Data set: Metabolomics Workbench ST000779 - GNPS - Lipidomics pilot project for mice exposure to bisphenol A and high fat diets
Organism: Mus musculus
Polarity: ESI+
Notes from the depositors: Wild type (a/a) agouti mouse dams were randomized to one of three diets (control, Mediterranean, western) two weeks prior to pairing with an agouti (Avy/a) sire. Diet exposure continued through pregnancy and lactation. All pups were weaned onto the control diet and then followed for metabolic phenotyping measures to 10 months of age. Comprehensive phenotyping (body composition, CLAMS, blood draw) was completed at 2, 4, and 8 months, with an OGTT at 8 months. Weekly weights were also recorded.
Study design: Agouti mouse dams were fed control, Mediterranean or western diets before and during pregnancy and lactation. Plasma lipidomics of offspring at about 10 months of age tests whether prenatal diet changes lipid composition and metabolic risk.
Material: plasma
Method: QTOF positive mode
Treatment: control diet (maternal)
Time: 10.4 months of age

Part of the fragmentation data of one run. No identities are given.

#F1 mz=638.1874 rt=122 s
[316.278, 12] [318.276, 4] [414.257, 3] [524.221, 9] [526.221, 13] [528.212, 2] [548.308, 7] [548.372, 12] [617.177, 2] [617.997, 2] [634.191, 25] [636.189, 100] [636.416, 2] [638.186, 99]

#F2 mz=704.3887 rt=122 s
[184.074, 8] [316.278, 2] [318.275, 1] [492.345, 5] [510.357, 100] [524.222, 2] [526.218, 3] [528.219, 1] [548.313, 1] [548.369, 2] [634.187, 4] [636.188, 21] [638.186, 36] [704.384, 18]

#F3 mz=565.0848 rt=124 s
[195.036, 24] [268.950, 3] [295.003, 1] [310.997, 5] [327.290, 3] [329.008, 13] [353.044, 3] [371.055, 100] [473.264, 29] [532.338, 40] [565.085, 7]

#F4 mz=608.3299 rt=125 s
[104.108, 2] [195.036, 11] [310.998, 3] [329.008, 8] [353.043, 2] [371.056, 60] [433.202, 2] [463.208, 3] [489.231, 3] [492.275, 6] [532.337, 3] [548.304, 10] [565.082, 5] [608.324, 100]

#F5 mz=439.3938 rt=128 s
[89.061, 13] [90.065, 3] [133.086, 11] [134.090, 4] [151.096, 4] [152.100, 1] [177.113, 8] [178.116, 5] [195.123, 3] [196.127, 2] [239.149, 100] [240.153, 77] [421.355, 1] [422.356, 63]

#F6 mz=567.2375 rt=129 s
[59.064, 7] [184.073, 14] [195.038, 1] [371.063, 1] [372.066, 1] [373.062, 2] [439.384, 1] [443.336, 14] [518.364, 8] [534.670, 1] [536.368, 100] [567.237, 16]

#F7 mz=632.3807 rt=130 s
[100.113, 2] [101.112, 2] [263.128, 4] [307.121, 2] [397.203, 5] [398.204, 1] [399.209, 1] [411.183, 2] [531.272, 33] [532.275, 5] [533.282, 12] [547.355, 3] [630.379, 100] [632.382, 100]

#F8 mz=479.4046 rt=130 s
[59.063, 27] [195.034, 14] [217.017, 100] [229.107, 5] [233.038, 8] [239.150, 20] [251.048, 7] [327.054, 5] [327.078, 93] [369.129, 36] [411.049, 15] [411.175, 62] [421.349, 22] [479.407, 67]

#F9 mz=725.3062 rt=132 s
[116.968, 2] [195.036, 100] [217.017, 1] [531.275, 10] [559.170, 4] [576.333, 4] [618.182, 26] [618.345, 15] [725.303, 63]

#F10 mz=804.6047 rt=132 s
[177.112, 3] [195.036, 47] [531.272, 3] [559.182, 1] [573.343, 1] [591.357, 8] [618.180, 5] [618.340, 4] [725.200, 2] [725.302, 60] [725.389, 1] [725.457, 2] [787.575, 1] [804.607, 100]

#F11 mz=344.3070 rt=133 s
[58.069, 12] [59.064, 2] [268.300, 22] [327.074, 5] [327.206, 1] [344.308, 100]

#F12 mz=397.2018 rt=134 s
[119.087, 12] [177.111, 8] [195.122, 97] [263.127, 9] [269.002, 5] [295.195, 11] [296.198, 27] [313.206, 19] [314.209, 37] [332.220, 8] [377.264, 7] [377.327, 100] [394.354, 51] [397.201, 41]
